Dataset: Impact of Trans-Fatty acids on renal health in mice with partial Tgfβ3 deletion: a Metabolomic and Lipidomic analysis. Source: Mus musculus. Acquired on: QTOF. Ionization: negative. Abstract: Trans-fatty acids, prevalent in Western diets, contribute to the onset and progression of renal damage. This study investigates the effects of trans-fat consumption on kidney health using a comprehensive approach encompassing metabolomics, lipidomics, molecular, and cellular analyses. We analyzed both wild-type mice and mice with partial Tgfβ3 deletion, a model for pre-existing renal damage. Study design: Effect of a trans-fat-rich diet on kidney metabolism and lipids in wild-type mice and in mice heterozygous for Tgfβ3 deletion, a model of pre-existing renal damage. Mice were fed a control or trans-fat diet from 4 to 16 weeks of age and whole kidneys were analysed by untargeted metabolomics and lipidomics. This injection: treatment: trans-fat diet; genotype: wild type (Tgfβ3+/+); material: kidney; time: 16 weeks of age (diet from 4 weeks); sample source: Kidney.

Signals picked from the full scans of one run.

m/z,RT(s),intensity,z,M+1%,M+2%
1002.599,1126,1.9e3,-,-,-
783.512,1126,1.5e3,1,66,-
812.474,1127,2.1e3,1,55,-
311.962,1128,1.6e3,-,-,-
269.131,1128,1.1e3,-,-,-
170.988,1128,1.0e3,-,-,-
860.683,1129,2.1e3,-,-,-
797.655,1129,1.2e3,-,-,-
172.867,1130,1.5e3,-,-,-
1004.606,1131,1.1e3,-,-,-
336.861,1133,1.6e3,-,-,-
158.892,1134,1.1e3,-,-,-
430.009,1136,1.7e3,-,-,-
371.958,1137,1.2e3,-,-,-
188.948,1138,1.0e3,-,-,-
877.701,1139,1.9e3,-,-,-
781.507,1141,2.9e3,1,68,-
670.030,1142,1.7e3,-,-,-
327.184,1142,1.2e3,-,-,-
860.636,1142,1.2e3,-,-,-
1125.171,1143,3.2e3,-,-,-
709.610,1143,1.9e3,1,48,-
465.920,1143,1.6e3,-,-,-
682.592,1143,1.2e3,-,-,-
267.971,1143,1.0e3,-,-,-
1102.142,1144,2.2e3,-,-,-
1096.192,1144,1.6e3,-,-,-
368.006,1144,1.4e3,-,-,-
646.614,1144,1.3e3,-,-,-
188.933,1144,1.2e3,-,-,-
207.920,1144,1.2e3,-,-,-
712.646,1147,2.3e3,-,-,-
1111.175,1147,2.3e3,-,-,-
1127.168,1147,2.0e3,-,-,-
878.704,1147,1.1e3,-,-,-
494.969,1148,1.0e3,-,-,-
1097.193,1149,1.6e3,-,-,-
1113.171,1149,1.5e3,-,-,-
779.542,1149,1.3e3,-,-,-
201.896,1149,1.2e3,-,-,-
